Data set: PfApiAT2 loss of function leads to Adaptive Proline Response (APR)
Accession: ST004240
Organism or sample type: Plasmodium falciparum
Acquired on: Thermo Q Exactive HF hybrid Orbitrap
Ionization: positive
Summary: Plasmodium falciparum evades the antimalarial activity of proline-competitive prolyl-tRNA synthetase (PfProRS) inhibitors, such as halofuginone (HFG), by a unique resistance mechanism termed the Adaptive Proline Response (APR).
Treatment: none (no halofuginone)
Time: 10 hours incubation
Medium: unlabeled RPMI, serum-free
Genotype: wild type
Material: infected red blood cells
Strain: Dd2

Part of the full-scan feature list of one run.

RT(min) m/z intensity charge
2.06 333.144 1.8e6 1
2.06 306.242 1.8e6 -
2.06 179.143 1.5e6 1
2.06 200.164 1.5e6 -
2.06 183.078 1.4e6 -
2.06 372.346 1.4e6 1
2.06 424.363 1.3e6 1
2.06 109.101 1.3e6 -
2.06 350.305 1.1e6 1
2.06 95.086 1.0e6 -
2.06 488.358 9.8e5 1
2.06 468.389 9.6e5 1
2.06 161.132 9.5e5 -
2.06 444.331 9.2e5 1
2.06 438.378 9.2e5 1
2.06 377.045 9.0e5 -
2.06 312.253 9.0e5 -
2.06 370.331 8.8e5 1
2.06 361.139 8.5e5 -
2.06 121.101 8.3e5 -
2.06 353.047 8.0e5 -
2.06 115.076 7.8e5 -
2.06 198.052 7.6e5 -
2.06 184.133 7.3e5 -
2.06 528.234 7.3e5 1
2.06 229.180 7.2e5 -
2.06 482.405 7.1e5 1
2.06 137.096 6.8e5 -
2.06 296.258 6.6e5 -
2.06 212.092 6.6e5 -
2.06 293.195 6.6e5 -
2.06 348.289 6.4e5 1
2.06 375.154 6.4e5 1
2.06 101.060 6.4e5 -
2.06 198.076 6.0e5 -
2.06 215.164 5.8e5 -
2.06 347.159 5.8e5 1
2.06 97.065 5.8e5 -
2.06 452.394 5.6e5 -
2.06 512.415 5.6e5 -
2.06 377.170 5.5e5 -
2.06 133.101 5.3e5 -
2.06 151.148 5.3e5 -
2.06 151.112 5.2e5 -
2.06 258.206 4.7e5 -
2.06 294.242 4.4e5 -
2.06 272.221 4.4e5 -
2.06 123.117 4.3e5 -
2.06 734.389 4.3e5 1
2.06 107.070 4.2e5 -
2.06 155.047 4.1e5 -
2.06 113.096 4.0e5 -
2.06 135.080 4.0e5 -
2.06 139.111 3.9e5 -
2.06 340.248 3.7e5 -
2.06 83.086 3.6e5 -
2.06 81.070 3.5e5 -
2.06 125.096 3.5e5 -
2.06 163.148 3.5e5 -
2.06 229.193 3.3e5 -
2.06 384.310 3.2e5 -
2.06 97.101 3.1e5 -
2.06 197.117 3.0e5 -
2.06 270.242 3.0e5 -
2.06 335.221 2.8e5 -
2.06 232.190 2.8e5 -
2.06 351.216 2.8e5 -
2.06 119.049 2.7e5 -
2.06 300.289 2.5e6 1
2.06 197.153 1.8e6 1
2.06 209.117 1.5e6 1
2.06 254.211 1.4e6 1
2.06 212.164 1.4e6 1
2.06 147.931 1.4e6 -
2.06 149.931 1.1e6 -
2.06 532.384 9.0e5 1
2.06 283.117 8.6e5 -
2.06 190.957 8.3e5 -
2.06 188.957 7.8e5 -
2.06 167.106 7.7e5 -
2.06 752.399 7.3e5 1
2.06 678.362 7.2e5 1
2.06 240.195 7.0e5 -
2.06 172.133 6.7e5 -
2.06 198.149 6.6e5 -
2.06 767.374 6.4e5 1
2.06 242.175 6.4e5 -
2.06 493.258 5.4e5 1
2.06 526.431 5.0e5 -
2.06 401.159 5.0e5 -
2.06 496.421 5.0e5 -
2.06 576.410 4.3e5 -
2.06 129.091 4.2e5 -
2.06 154.086 4.1e5 -
2.06 127.075 4.1e5 -
2.06 794.409 3.9e5 1
2.06 107.086 3.9e5 -
2.06 169.122 3.9e5 -
2.06 223.133 3.8e5 -
2.06 149.096 3.7e5 -
